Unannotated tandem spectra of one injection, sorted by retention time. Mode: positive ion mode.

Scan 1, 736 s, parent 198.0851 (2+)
198.0851 <999>
181.0586 <251>
180.0745 <7>
164.0314 <6>
155.0793 <112>
153.8103 <6>
153.0636 <277>
138.0527 <274>
137.0692 <7>
121.7895 <6>
121.7807 <6>
96.2254 <7>
75.5842 <6>
75.4252 <6>
70.6951 <7>

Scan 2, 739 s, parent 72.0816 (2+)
85.9977 <5>
78.5720 <6>
78.5674 <8>
78.5100 <9>
78.4887 <6>
77.9423 <6>
77.7740 <5>
77.4298 <5>
75.2601 <5>
75.2356 <7>
75.1652 <6>
72.0816 <999>
69.2169 <7>
69.1917 <5>
69.1804 <5>
69.1542 <5>
63.8919 <6>
57.3976 <6>
55.0551 <6>

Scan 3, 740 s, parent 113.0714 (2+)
113.0714 <197>
96.2248 <20>
86.5843 <22>
86.0607 <32>
79.3059 <20>
70.6979 <21>
70.0659 <999>
68.0503 <24>

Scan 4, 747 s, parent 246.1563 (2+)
246.1563 <999>
229.1296 <93>
228.1460 <10>
212.1042 <7>
211.1196 <10>
187.1075 <37>
186.1247 <7>
182.4920 <8>
175.1191 <154>
158.0926 <56>
130.0976 <9>
116.0713 <32>
115.0874 <23>
114.0667 <54>
112.0877 <25>
81.8348 <7>
78.4028 <8>
78.3338 <8>
77.9414 <8>
72.0817 <9>
70.0659 <292>
60.0566 <50>

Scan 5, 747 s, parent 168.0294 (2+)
181.4486 <9>
168.0293 <999>
153.5760 <12>
150.0182 <13>
140.0343 <457>
122.0242 <44>
112.0395 <12>
94.0294 <235>
78.0345 <11>
66.0347 <29>
56.0504 <14>

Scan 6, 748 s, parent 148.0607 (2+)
153.6104 <68>
152.8543 <37>
148.0603 <134>
130.0502 <347>
128.3152 <40>
107.8733 <41>
103.7757 <41>
102.0553 <339>
96.2211 <40>
94.4247 <37>
94.3548 <49>
88.0398 <123>
86.3598 <39>
86.0537 <39>
85.0652 <46>
84.0450 <999>
82.0939 <38>
77.9405 <58>
75.4164 <36>
75.3913 <37>
64.4146 <38>
58.9350 <40>

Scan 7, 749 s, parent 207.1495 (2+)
207.1494 <646>
190.1228 <999>
120.0813 <63>
91.0549 <419>
73.0656 <45>
72.0816 <345>

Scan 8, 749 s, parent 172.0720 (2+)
172.0719 <999>
155.0453 <215>
153.6543 <10>
145.0610 <35>
131.7280 <10>
128.0347 <76>
127.0498 <12>
100.0398 <40>
94.2911 <9>
85.9124 <9>
82.1442 <10>
82.0293 <72>
78.6133 <10>
78.6036 <12>
78.5358 <12>
77.9443 <13>
77.8268 <10>
75.2961 <14>
75.2913 <11>
75.2332 <11>
72.1885 <11>
56.0504 <43>

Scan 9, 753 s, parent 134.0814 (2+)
134.0815 <235>
117.0548 <133>
116.0709 <300>
99.0443 <112>
98.6181 <34>
98.0606 <999>
89.6599 <39>
86.3493 <36>
85.7124 <44>
85.6315 <41>
81.9811 <30>
81.9440 <31>
81.8763 <33>
81.8685 <35>
81.8623 <36>
78.4191 <46>
78.3429 <37>
71.0498 <57>
70.0660 <177>
58.9284 <32>
56.0504 <181>
55.0188 <174>

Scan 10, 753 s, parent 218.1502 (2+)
218.1505 <687>
201.1231 <123>
201.0985 <111>
200.1393 <96>
183.1140 <35>
153.6349 <31>
147.1129 <471>
135.9152 <30>
130.0867 <205>
129.1026 <498>
101.1080 <38>
94.1687 <31>
90.0232 <31>
90.0141 <32>
86.0069 <34>
85.8945 <33>
84.0815 <999>
82.1526 <30>
78.5899 <34>
78.4700 <32>
72.0856 <30>
70.0658 <74>

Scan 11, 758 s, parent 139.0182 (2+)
159.0662 <599>
158.8790 <453>
154.1676 <532>
134.8521 <437>
121.7832 <549>
94.6957 <563>
90.3413 <692>
86.2081 <475>
86.1348 <472>
82.4681 <410>
82.4573 <473>
79.0516 <470>
79.0320 <605>
79.0025 <595>
78.8117 <464>
77.8310 <433>
75.6739 <445>
75.5560 <625>
75.5356 <499>
70.6950 <521>
66.8157 <439>
56.9657 <999>

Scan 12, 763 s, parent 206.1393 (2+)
206.1390 <490>
131.9136 <20>
120.1025 <70>
96.2203 <22>
93.4285 <22>
89.1335 <21>
87.0448 <999>
77.7776 <24>

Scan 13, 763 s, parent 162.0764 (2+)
162.0751 <999>
153.2119 <101>
144.0658 <899>
131.3570 <93>
127.0392 <283>
126.0553 <96>
115.0393 <431>
97.0290 <922>
96.0450 <277>
85.7521 <99>
85.0293 <163>
84.0452 <321>
81.9488 <93>
78.4657 <92>
78.4460 <92>
78.4279 <126>
78.3871 <94>
75.1640 <121>
72.0448 <107>
69.0344 <327>
60.0454 <107>
54.1220 <91>

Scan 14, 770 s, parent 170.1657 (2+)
184.4650 <16>
170.1654 <999>
138.5523 <14>
121.7786 <14>
108.8322 <14>
107.8683 <15>
98.5434 <13>
93.8335 <15>
89.5287 <15>
88.0876 <75>
85.5497 <14>
85.5020 <18>
83.0866 <14>
81.7852 <20>
81.7576 <14>
78.2692 <23>
78.2326 <14>
78.2272 <24>
77.7995 <13>
74.9751 <16>
71.0612 <70>
55.0552 <46>

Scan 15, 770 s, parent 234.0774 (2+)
234.0772 <999>
217.1071 <35>
153.5851 <36>
144.9932 <627>
121.7752 <26>
112.0739 <162>
107.8673 <27>
96.2186 <24>
94.2437 <27>
86.3546 <42>
85.7483 <30>
82.0134 <32>
78.5618 <35>
78.5426 <36>
78.4902 <32>
78.4627 <26>
78.4568 <30>
75.2559 <27>
75.2516 <24>
75.2386 <35>
75.1840 <23>
75.1322 <35>

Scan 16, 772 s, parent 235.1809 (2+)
235.1809 <478>
86.0972 <999>
58.0661 <50>

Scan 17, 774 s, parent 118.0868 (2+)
118.0869 <187>
101.0603 <999>
100.0763 <363>
83.0498 <159>
82.0658 <22>
72.0816 <196>
59.0500 <128>
56.0504 <323>
55.0552 <533>

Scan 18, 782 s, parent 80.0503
80.0502 <999>
53.0395 <18>

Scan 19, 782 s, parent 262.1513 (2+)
262.1513 <999>
245.1253 <72>
175.1191 <94>
158.0926 <36>
130.0617 <42>
116.0710 <15>
115.0870 <24>
112.0872 <17>
93.0712 <16>
88.8247 <14>
88.7887 <14>
84.8346 <22>
84.8017 <14>
84.7656 <14>
81.0769 <16>
77.6160 <15>
77.5873 <14>
72.0818 <17>
70.0659 <262>
60.0566 <53>
60.0453 <94>
58.9332 <14>

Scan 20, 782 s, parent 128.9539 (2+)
131.1357 <45>
128.9537 <999>
121.7829 <32>
121.5025 <26>
107.8727 <30>
96.2240 <31>
94.1097 <25>
94.0525 <31>
85.5979 <31>
78.5673 <23>
78.3946 <38>
78.3399 <27>
78.2035 <32>
77.9417 <33>
75.0886 <25>
75.0368 <29>
74.9141 <37>
74.8859 <30>
74.8724 <29>
62.9826 <242>
58.9339 <32>
51.2447 <23>

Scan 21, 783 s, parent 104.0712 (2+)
121.7826 <253>
107.8731 <232>
104.0714 <861>
89.9699 <252>
87.0447 <803>
86.3593 <211>
86.0662 <346>
86.0605 <999>
78.7420 <252>
78.6232 <251>
78.6186 <263>
78.6139 <227>
78.5940 <274>
75.3083 <239>
75.2618 <320>
72.3145 <281>
72.2621 <200>
72.2527 <206>
69.3410 <212>
69.2676 <200>
58.9337 <244>
58.0659 <295>

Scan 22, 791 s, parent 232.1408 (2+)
232.1405 <999>
218.5049 <11>
215.1144 <105>
198.0883 <15>
175.1191 <61>
173.0929 <65>
172.1089 <12>
158.0925 <68>
116.0707 <60>
115.0867 <15>
112.0878 <32>
100.0514 <70>
85.2962 <12>
85.2787 <12>
81.5303 <13>
78.0388 <11>
78.0278 <12>
77.9363 <12>
74.7381 <12>
71.0501 <17>
70.0659 <253>
60.0565 <58>

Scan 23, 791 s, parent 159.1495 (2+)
159.1491 <482>
153.3728 <24>
142.1228 <999>
113.0714 <22>
100.0763 <65>
94.1438 <22>
85.7793 <22>
75.1733 <22>
75.0678 <22>
72.0816 <429>
71.0501 <51>
70.0660 <64>
64.4111 <20>

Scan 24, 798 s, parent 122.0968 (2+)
122.0967 <33>
105.0704 <999>
103.0548 <33>
96.2277 <21>
79.0550 <34>
78.4539 <22>
78.4341 <22>
78.4290 <23>
75.1531 <22>

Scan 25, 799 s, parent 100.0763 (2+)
100.0762 <999>
96.2263 <8>
93.9496 <8>
89.7141 <8>
85.6715 <9>
83.0863 <11>
82.0656 <31>
81.9431 <8>
78.4201 <12>
78.3279 <12>
78.3209 <10>
78.2577 <8>
75.0844 <11>
75.0706 <10>
72.0815 <15>
72.0775 <8>
71.9768 <12>
69.1841 <8>
58.9344 <8>
57.0709 <8>
56.0503 <144>
55.0553 <23>

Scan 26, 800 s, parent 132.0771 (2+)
132.0770 <922>
114.0664 <24>
90.0556 <999>
87.0562 <21>
86.0970 <163>
82.2780 <21>

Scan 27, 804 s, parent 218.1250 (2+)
218.1251 <697>
201.0983 <172>
200.1391 <310>
183.1139 <164>
175.1192 <999>
158.0923 <44>
153.8846 <25>
130.0975 <28>
117.3594 <25>
116.0707 <27>
113.0706 <40>
112.0873 <24>
102.0553 <32>
84.0450 <133>
82.1977 <26>
78.7891 <30>
78.7762 <25>
78.7223 <31>
75.3587 <25>
72.0815 <81>
70.0659 <601>
60.0565 <152>

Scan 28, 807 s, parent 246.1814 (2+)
246.1814 <999>
229.1550 <138>
189.1235 <13>
172.0968 <43>
154.0866 <9>
146.1655 <61>
129.1389 <37>
112.1129 <42>
107.8715 <8>
101.0238 <13>
100.0400 <27>
96.2181 <9>
85.0432 <8>
84.0814 <140>
84.0454 <8>
77.9367 <11>
77.8162 <8>
77.7999 <10>
72.0815 <56>
70.0659 <8>
58.0659 <58>
55.0553 <9>

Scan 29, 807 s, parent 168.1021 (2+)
168.1017 <22>
150.0915 <999>
140.0343 <57>
135.0677 <49>
109.0651 <47>
107.0495 <44>
91.0549 <75>

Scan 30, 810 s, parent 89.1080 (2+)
72.0815 <999>
72.0451 <24>

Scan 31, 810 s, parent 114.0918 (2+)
114.0917 <999>
99.7215 <12>
98.8063 <11>
98.7757 <16>
97.0651 <15>
96.0815 <50>
89.7935 <13>
85.7887 <12>
85.7566 <15>
82.0160 <11>
79.0550 <75>
78.5165 <13>
78.4633 <12>
78.3533 <11>
77.9366 <15>
75.1846 <16>
75.1582 <16>
72.0818 <15>
72.0572 <13>
70.6896 <16>
69.0707 <53>
66.4511 <11>

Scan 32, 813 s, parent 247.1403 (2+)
247.1402 <999>
230.1583 <166>
229.1302 <31>
202.1194 <58>
182.0306 <26>
159.0769 <75>
158.0932 <74>
147.1696 <33>
133.0975 <82>
132.0769 <105>
124.0874 <78>
116.0709 <175>
115.0870 <30>
112.1133 <25>
100.0400 <62>
86.3525 <27>
85.0851 <75>
84.0814 <94>
77.9186 <27>
72.0816 <36>
70.0659 <541>
58.0660 <26>

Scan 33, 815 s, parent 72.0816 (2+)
86.3564 <7>
82.3198 <6>
78.8266 <5>
78.8072 <5>
77.9358 <6>
75.5581 <5>
75.4896 <7>
72.0816 <999>
66.7789 <6>

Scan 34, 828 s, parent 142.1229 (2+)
142.1228 <999>
107.8778 <53>
99.5491 <47>
96.2257 <57>
94.8600 <49>
86.5456 <52>
86.3223 <44>
86.0972 <623>
86.0609 <302>
82.7405 <45>
79.1807 <61>
79.1572 <44>
79.0827 <45>
79.0687 <55>
79.0024 <65>
74.0608 <71>
72.6188 <45>
69.0707 <270>
64.4162 <46>
58.9369 <48>
57.0345 <81>
51.6176 <44>

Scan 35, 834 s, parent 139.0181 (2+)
107.8795 <255>
94.7418 <254>
90.4296 <351>
86.4007 <251>
86.3663 <409>
86.2986 <217>
82.5706 <343>
82.5337 <283>
79.1480 <248>
79.1253 <257>
79.0877 <225>
79.0198 <299>
78.9853 <269>
77.8321 <248>
75.6935 <342>
75.6613 <230>
75.6378 <242>
72.6419 <223>
72.5996 <226>
72.5773 <287>
72.5726 <300>
56.9657 <999>

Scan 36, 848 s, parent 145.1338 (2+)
145.1335 <300>
135.2338 <26>
128.1073 <999>
121.9661 <73>
120.9395 <28>
98.3330 <31>
93.8575 <30>
93.8515 <38>
86.3689 <26>
86.0610 <95>
85.5173 <44>
85.3914 <29>
81.8343 <29>
78.2418 <32>
78.2372 <33>
78.2326 <27>
78.1831 <27>
78.1577 <36>
74.9724 <27>
72.0816 <560>
57.0346 <30>
54.1297 <27>

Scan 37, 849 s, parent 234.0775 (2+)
234.0771 <999>
217.4853 <26>
217.1073 <103>
184.4915 <24>
181.3048 <28>
173.0802 <34>
153.4603 <37>
152.7619 <27>
144.9931 <699>
135.8820 <26>
131.5638 <28>
121.7886 <31>
112.0738 <144>
107.8829 <31>
85.9784 <25>
82.0252 <25>
78.6614 <26>
78.5147 <30>
78.4264 <25>
75.3539 <25>
72.2200 <29>
70.6982 <33>

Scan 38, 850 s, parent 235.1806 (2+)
235.1806 <491>
86.0971 <999>
58.0659 <51>

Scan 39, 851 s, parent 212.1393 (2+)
212.1379 <291>
195.1130 <999>
168.0686 <40>
167.1179 <40>
125.0714 <126>
123.0113 <137>
98.0606 <110>
90.0922 <91>
88.0764 <40>
72.0815 <147>
70.0660 <185>
59.0499 <29>
58.0660 <197>

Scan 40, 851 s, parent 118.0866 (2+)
131.5587 <59>
121.7820 <58>
118.0863 <270>
101.0602 <999>
100.0761 <436>
98.7810 <60>
94.1998 <61>
85.7402 <67>
83.0499 <101>
82.0671 <60>
78.7042 <63>
78.4970 <59>
78.4905 <59>
78.4763 <67>
78.4521 <84>
77.7636 <56>
75.1496 <84>
72.0813 <513>
72.0774 <77>
59.0500 <87>
56.0504 <378>
55.0551 <548>

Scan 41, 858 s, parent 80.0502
80.0502 <999>
53.0395 <17>

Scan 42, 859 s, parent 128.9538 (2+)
128.9538 <999>
123.1504 <21>
107.8838 <21>
96.2272 <22>
94.0846 <21>
93.6478 <25>
86.3632 <21>
85.4752 <26>
85.3354 <23>
81.7215 <27>
81.6648 <22>
81.5900 <25>
78.2577 <22>
78.1513 <20>
78.0857 <31>
78.0812 <21>
78.0564 <26>
77.9463 <24>
74.7982 <21>
71.7680 <22>
64.4163 <31>
62.9827 <204>

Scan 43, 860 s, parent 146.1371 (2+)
146.1368 <215>
129.1107 <999>
107.8840 <41>
102.9021 <32>
85.0913 <36>
85.0454 <42>
81.4155 <36>
81.3782 <37>
81.3513 <32>
81.3081 <40>
81.2554 <34>
77.9441 <32>
77.9125 <32>
77.8708 <34>
77.8178 <34>
77.7981 <39>
77.7740 <47>
74.5745 <33>
74.5278 <32>
73.0848 <246>
72.0817 <214>
71.4688 <33>

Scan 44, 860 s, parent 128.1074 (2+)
128.1073 <999>
107.8735 <23>
102.6722 <16>
97.6988 <17>
96.2224 <17>
86.0608 <186>
84.8604 <16>
84.8393 <17>
84.8335 <16>
82.0658 <32>
81.2262 <25>
81.1524 <18>
81.1306 <19>
81.1114 <17>
77.9384 <18>
77.7759 <19>
77.7310 <21>
74.0607 <54>
72.0816 <164>
70.6941 <19>
57.0343 <77>
55.0551 <60>

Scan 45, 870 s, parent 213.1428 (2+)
213.1426 <332>
196.1164 <999>
126.0748 <50>
125.0719 <50>
99.0639 <22>
98.0609 <52>
71.0695 <70>
70.0658 <130>
58.9344 <23>

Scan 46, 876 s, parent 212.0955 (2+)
212.0953 <543>
195.1131 <999>
167.1181 <39>
125.0712 <88>
122.0969 <23>
98.0607 <92>
72.0815 <25>
70.0660 <164>
58.0661 <25>

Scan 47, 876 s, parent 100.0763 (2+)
114.3083 <10>
107.8806 <13>
103.0623 <11>
100.0762 <999>
85.2883 <13>
85.2803 <11>
85.1612 <12>
85.1344 <11>
83.0861 <18>
82.0659 <35>
81.5365 <14>
81.5012 <10>
81.4594 <10>
81.4547 <11>
81.3927 <13>
78.0314 <16>
78.0050 <11>
77.9433 <12>
77.8967 <11>
74.6169 <11>
56.0503 <129>
55.0552 <34>

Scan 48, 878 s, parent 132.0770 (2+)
154.2140 <27>
132.0770 <937>
121.7925 <27>
94.7145 <28>
90.0556 <999>
86.4209 <25>
86.2394 <29>
86.2155 <28>
86.0972 <232>
82.6182 <28>
82.5313 <25>
79.1261 <23>
79.0975 <24>
78.9575 <39>
78.9139 <24>
78.9078 <32>
78.8777 <27>
75.6640 <26>
75.6576 <30>
75.5618 <25>
70.6996 <31>
69.5597 <23>

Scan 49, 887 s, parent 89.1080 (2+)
72.0816 <999>
72.0451 <21>

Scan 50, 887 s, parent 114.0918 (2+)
114.0918 <999>
107.8877 <13>
97.0657 <14>
96.2305 <13>
96.0814 <58>
89.7417 <11>
85.6004 <11>
85.5669 <14>
81.8453 <13>
81.8396 <15>
79.0549 <58>
78.4445 <11>
78.4134 <21>
78.3944 <12>
78.3204 <14>
78.3125 <12>
78.2910 <12>
77.9480 <14>
75.1598 <13>
75.0235 <18>
72.0128 <13>
69.0706 <46>

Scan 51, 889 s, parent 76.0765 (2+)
76.0768 <105>
58.0660 <999>

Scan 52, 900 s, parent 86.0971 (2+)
94.7328 <13>
94.6028 <15>
86.0971 <999>
82.5661 <12>
82.5220 <14>
79.0181 <13>
78.9760 <14>
78.9711 <13>
78.8861 <12>
78.8800 <12>
78.8712 <15>
77.9418 <16>
75.7171 <12>
75.6768 <13>
75.5510 <17>
72.5702 <13>
72.4361 <15>
69.6352 <14>
69.5138 <13>
69.0707 <97>
69.0348 <14>
58.0657 <15>

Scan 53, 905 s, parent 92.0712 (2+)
107.8808 <45>
99.2879 <39>
96.2288 <54>
94.8036 <33>
92.0712 <999>
86.3682 <33>
86.1239 <39>
82.4576 <34>
79.0367 <40>
78.9929 <33>
78.8481 <36>
75.5185 <46>
74.0608 <966>
72.5710 <36>
72.3846 <42>
69.6850 <32>
69.4837 <40>
56.0503 <510>
52.2787 <28>

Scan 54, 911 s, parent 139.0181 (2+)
154.2271 <274>
107.8757 <302>
96.2235 <204>
94.6927 <204>
90.4988 <219>
86.4581 <210>
86.3416 <235>
82.5473 <278>
82.4923 <211>
82.4522 <227>
79.0989 <221>
79.0742 <278>
79.0694 <214>
78.9971 <362>
78.9507 <242>
78.9458 <238>
77.9426 <269>
72.6413 <229>
72.6153 <234>
67.2481 <195>
64.4159 <214>
56.9659 <999>

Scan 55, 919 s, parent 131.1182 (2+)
131.1179 <235>
121.7750 <27>
114.0917 <999>
107.8719 <26>
107.0766 <23>
99.3879 <27>
94.7134 <27>
82.5556 <24>
82.5504 <26>
82.5186 <24>
82.5052 <23>
79.0414 <26>
79.0009 <23>
78.9709 <30>
78.9579 <28>
78.9528 <26>
77.9366 <28>
75.6353 <26>
72.0816 <564>
72.0452 <113>
60.0452 <25>
54.1229 <24>

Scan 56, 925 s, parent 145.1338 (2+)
145.1337 <815>
128.1072 <736>
86.0971 <999>
72.0815 <31>
72.0452 <128>
69.0707 <118>
60.0454 <55>

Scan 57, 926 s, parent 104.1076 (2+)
121.7770 <7>
104.1075 <999>
87.6635 <6>
87.0448 <7>
86.3618 <7>
85.7850 <7>
82.0402 <6>
80.4449 <6>
78.6337 <6>
78.5471 <7>
78.5426 <6>
78.4228 <10>
77.9412 <8>
75.0433 <6>
72.2158 <6>
72.0249 <8>
70.6943 <7>
64.4138 <9>
60.0817 <230>
58.9342 <9>
58.0660 <41>
54.1248 <8>

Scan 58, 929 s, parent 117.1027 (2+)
121.7806 <22>
117.1029 <26>
107.8758 <28>
104.3485 <21>
104.3022 <21>
100.0762 <999>
94.6129 <21>
90.2665 <23>
86.2075 <23>
86.0975 <21>
82.4211 <25>
78.9640 <22>
78.8795 <23>
78.8746 <39>
75.5565 <25>
72.4436 <24>
72.4391 <22>
72.0453 <43>
70.6936 <21>
58.0662 <42>

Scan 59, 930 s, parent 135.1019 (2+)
154.1785 <277>
149.7138 <183>
132.8056 <244>
132.1785 <196>
132.1328 <220>
107.8771 <245>
104.3719 <182>
101.9056 <202>
86.1673 <278>
86.1590 <188>
78.8387 <259>
78.8130 <184>
78.8066 <216>
77.9403 <230>
75.5231 <233>
73.0656 <999>
62.5259 <183>
61.8325 <152>

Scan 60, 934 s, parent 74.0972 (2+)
86.3628 <9>
86.1339 <8>
82.3549 <7>
82.3319 <9>
82.3262 <9>
78.8477 <8>
78.6937 <8>
77.7986 <9>
74.0972 <999>
72.4148 <10>
72.4106 <11>
72.3980 <8>
72.3767 <10>
72.3621 <14>
69.4580 <9>
69.4540 <10>
69.4400 <10>
69.4358 <8>
66.7230 <8>
64.4174 <9>
57.0344 <8>
56.0504 <51>

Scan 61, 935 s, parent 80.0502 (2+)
80.0503 <999>
53.0395 <15>

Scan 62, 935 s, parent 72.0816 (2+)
85.7542 <6>
82.0065 <6>
78.4784 <6>
78.4581 <7>
78.4530 <5>
75.1907 <5>
75.1738 <8>
75.1550 <8>
75.1323 <7>
75.0628 <5>
72.0816 <999>
69.1612 <9>
69.1558 <6>
69.1317 <5>
69.0493 <6>
66.3935 <6>
66.3164 <8>
63.8415 <6>
57.9942 <5>
55.0551 <10>

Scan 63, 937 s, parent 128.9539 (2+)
145.6850 <18>
135.9405 <19>
128.9537 <999>
121.7801 <19>
107.8787 <23>
85.9409 <22>
82.1383 <23>
78.8163 <28>
78.7924 <21>
78.7877 <20>
78.7720 <26>
78.6082 <23>
77.9389 <20>
75.4962 <19>
75.4693 <18>
75.3007 <19>
75.2965 <26>
72.1980 <21>
72.1942 <22>
72.1406 <19>
62.9827 <222>
54.1240 <19>

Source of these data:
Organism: Homo sapiens
Instrument: Thermo Q Exactive HF hybrid Orbitrap
Time: infancy
Clinical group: not peanut allergic (tolerant)
Material: feces
Sample: chromatography: HILIC; SeQuant ZIC-pHILIC (150 x 2.1 mm,5um); allergic infant: Tolerant infant
Data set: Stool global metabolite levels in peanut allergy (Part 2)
